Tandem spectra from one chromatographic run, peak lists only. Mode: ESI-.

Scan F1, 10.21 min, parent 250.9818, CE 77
strong (>30%): 63.5665 111.8176 122.3723

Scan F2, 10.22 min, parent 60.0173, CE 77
strong (>30%): 60.0173

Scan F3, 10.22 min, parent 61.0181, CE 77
strong (>30%): 61.0182
weak (<5%): 48.0426

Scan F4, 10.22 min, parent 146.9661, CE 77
strong (>30%): 61.9885
weak (<5%): 45.9935

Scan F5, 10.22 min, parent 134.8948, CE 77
strong (>30%): 134.8948
medium (5-30%): 99.9263
weak (<5%): 43.7537 44.4354 45.6880 63.6836 67.8465

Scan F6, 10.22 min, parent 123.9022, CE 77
strong (>30%): 123.9022
medium (5-30%): 44.9018 45.1424 48.5500 54.1835 65.6241 95.0259 107.8342

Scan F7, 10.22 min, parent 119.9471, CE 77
strong (>30%): 61.9885
medium (5-30%): 42.8165 57.7950 68.3471

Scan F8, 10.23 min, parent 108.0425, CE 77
strong (>30%): 77.0286 108.0426
weak (<5%): 56.0783 104.9883

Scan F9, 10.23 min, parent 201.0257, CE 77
strong (>30%): 59.0139
medium (5-30%): 157.0362 201.0256
weak (<5%): 148.9736

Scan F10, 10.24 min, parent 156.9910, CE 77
strong (>30%): 59.0139
weak (<5%): 56.0007 112.9227

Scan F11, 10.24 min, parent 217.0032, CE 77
strong (>30%): 59.0139
medium (5-30%): 174.9924
weak (<5%): 141.0806 217.0061

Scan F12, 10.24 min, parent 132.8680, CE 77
strong (>30%): 132.8682
weak (<5%): 44.9683 65.0039

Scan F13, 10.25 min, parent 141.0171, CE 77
strong (>30%): 59.0139

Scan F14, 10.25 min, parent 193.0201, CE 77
strong (>30%): 61.9885
medium (5-30%): 45.9937 83.0108 108.0426

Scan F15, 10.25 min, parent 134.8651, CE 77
strong (>30%): 134.8657
medium (5-30%): 99.9259
weak (<5%): 60.0156 102.1412

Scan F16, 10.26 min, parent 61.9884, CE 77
strong (>30%): 61.9885
medium (5-30%): 45.9935

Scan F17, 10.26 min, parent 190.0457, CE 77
strong (>30%): 108.0425
medium (5-30%): 45.7232 46.2242 66.0566 77.0286 101.7061

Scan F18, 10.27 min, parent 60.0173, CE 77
strong (>30%): 60.0173

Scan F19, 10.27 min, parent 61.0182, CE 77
strong (>30%): 61.0182

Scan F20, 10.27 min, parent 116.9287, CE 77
strong (>30%): 116.9287
medium (5-30%): 99.9261
weak (<5%): 73.0297

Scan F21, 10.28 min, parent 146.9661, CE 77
strong (>30%): 61.9885
weak (<5%): 45.9935

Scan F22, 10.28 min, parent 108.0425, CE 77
strong (>30%): 77.0286 108.0425
weak (<5%): 50.2552 73.3766 92.2636 94.8128 97.2766

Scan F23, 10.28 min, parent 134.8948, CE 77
strong (>30%): 134.8948
medium (5-30%): 99.9260
weak (<5%): 50.8344 51.8444 115.3669

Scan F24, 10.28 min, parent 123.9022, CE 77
strong (>30%): 123.9023
medium (5-30%): 47.7072 50.0285 52.3056 67.3390 73.2633 86.6696 89.1977 94.0297 94.6150

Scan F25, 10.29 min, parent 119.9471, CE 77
strong (>30%): 61.9885
medium (5-30%): 61.9556 74.9242

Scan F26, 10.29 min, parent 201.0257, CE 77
strong (>30%): 59.0139
medium (5-30%): 157.0357 201.0263

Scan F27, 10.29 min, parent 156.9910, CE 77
strong (>30%): 59.0139
medium (5-30%): 65.0331

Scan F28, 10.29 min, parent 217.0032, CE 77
strong (>30%): 59.0139
medium (5-30%): 174.9924 217.0044
weak (<5%): 70.9229

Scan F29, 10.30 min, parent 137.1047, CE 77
strong (>30%): 137.1050
medium (5-30%): 94.9812

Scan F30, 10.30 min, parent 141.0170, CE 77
strong (>30%): 59.0139

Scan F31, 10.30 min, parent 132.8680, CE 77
strong (>30%): 132.8680
weak (<5%): 51.8516 57.5896 71.1916 76.7491 79.0883 80.3831 102.5698

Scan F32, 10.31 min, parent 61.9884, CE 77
strong (>30%): 61.9885
medium (5-30%): 45.9935

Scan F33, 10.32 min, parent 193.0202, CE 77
strong (>30%): 61.9884
medium (5-30%): 53.5773 56.1998 56.7858 63.6306 77.8343 80.2620 94.2546 104.0899 113.6984

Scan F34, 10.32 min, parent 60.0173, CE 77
strong (>30%): 60.0173

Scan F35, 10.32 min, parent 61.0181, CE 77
strong (>30%): 61.0182

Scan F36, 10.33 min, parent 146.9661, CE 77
strong (>30%): 61.9884
weak (<5%): 45.9935

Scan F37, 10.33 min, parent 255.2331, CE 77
strong (>30%): 255.2333
weak (<5%): 154.9484

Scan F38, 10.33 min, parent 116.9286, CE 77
strong (>30%): 116.9287
medium (5-30%): 99.9259
weak (<5%): 55.0608 73.0296 104.1055

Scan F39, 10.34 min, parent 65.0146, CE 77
strong (>30%): 65.0146
medium (5-30%): 61.7512

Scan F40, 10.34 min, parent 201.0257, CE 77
strong (>30%): 59.0139
medium (5-30%): 157.0360 201.0264
weak (<5%): 159.0149

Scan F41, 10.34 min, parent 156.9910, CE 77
strong (>30%): 59.0139
medium (5-30%): 63.7907 99.8611 114.3608
weak (<5%): 103.5808

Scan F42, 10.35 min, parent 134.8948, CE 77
strong (>30%): 134.8949
medium (5-30%): 99.9261
weak (<5%): 71.0251 99.1315

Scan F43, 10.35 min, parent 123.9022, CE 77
strong (>30%): 123.9023
medium (5-30%): 59.9670 94.0303

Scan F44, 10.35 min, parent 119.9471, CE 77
strong (>30%): 61.9884
medium (5-30%): 42.4566 44.5551 100.0029

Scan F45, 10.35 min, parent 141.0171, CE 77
strong (>30%): 59.0139

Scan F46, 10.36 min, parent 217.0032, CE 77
strong (>30%): 59.0139 174.9923
medium (5-30%): 217.0030
weak (<5%): 99.8895

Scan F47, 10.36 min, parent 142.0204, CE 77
strong (>30%): 59.0140 60.0173
medium (5-30%): 57.0679 60.5817 61.5488 107.2611 109.4377

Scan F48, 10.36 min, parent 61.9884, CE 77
strong (>30%): 61.9885
medium (5-30%): 45.9935

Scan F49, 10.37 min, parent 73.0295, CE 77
strong (>30%): 73.0296

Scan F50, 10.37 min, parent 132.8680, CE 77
strong (>30%): 132.8681
weak (<5%): 45.0494 51.9157 84.9568 97.9316

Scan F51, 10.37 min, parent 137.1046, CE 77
strong (>30%): 137.1046
medium (5-30%): 53.9362 99.9267

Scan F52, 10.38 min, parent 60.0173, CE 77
strong (>30%): 60.0173

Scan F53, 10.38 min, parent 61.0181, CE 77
strong (>30%): 61.0182
weak (<5%): 53.9685

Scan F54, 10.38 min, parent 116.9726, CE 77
strong (>30%): 99.9260
medium (5-30%): 59.6663 66.6833 68.8199 104.6724 108.6640

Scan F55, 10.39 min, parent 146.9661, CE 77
strong (>30%): 61.9885
weak (<5%): 45.9935

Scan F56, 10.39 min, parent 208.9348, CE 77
strong (>30%): 49.9629 50.6484 97.1858 104.7754 108.7128 131.1230

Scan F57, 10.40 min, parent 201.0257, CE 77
strong (>30%): 59.0139
medium (5-30%): 201.0257
weak (<5%): 157.0350 182.8019 191.8824

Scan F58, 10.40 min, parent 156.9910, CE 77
strong (>30%): 59.0139
medium (5-30%): 51.3846 64.7943 65.6629 69.4562 100.8608 130.6918 148.2188
weak (<5%): 45.4053

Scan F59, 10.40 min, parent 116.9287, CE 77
strong (>30%): 99.9261 116.9287
weak (<5%): 45.6527 57.1523 73.0297

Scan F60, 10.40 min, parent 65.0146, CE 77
strong (>30%): 65.0147
medium (5-30%): 55.0159

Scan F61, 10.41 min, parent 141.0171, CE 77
strong (>30%): 59.0139

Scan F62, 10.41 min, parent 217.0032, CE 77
strong (>30%): 59.0139 174.9931
medium (5-30%): 217.0031
weak (<5%): 62.9183 74.8772

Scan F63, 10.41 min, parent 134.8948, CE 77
strong (>30%): 134.8947
medium (5-30%): 99.9263
weak (<5%): 41.3586 128.4196

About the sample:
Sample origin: Escherichia coli
Mass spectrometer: Thermo Orbitrap Exploris 240
Sample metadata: dose: 4x MIC; time: 2 h; strain: clinical isolate; material: bacterial cell pellet; timepoint: 2h; sample source: E coli bacteria medium supernatant
Title: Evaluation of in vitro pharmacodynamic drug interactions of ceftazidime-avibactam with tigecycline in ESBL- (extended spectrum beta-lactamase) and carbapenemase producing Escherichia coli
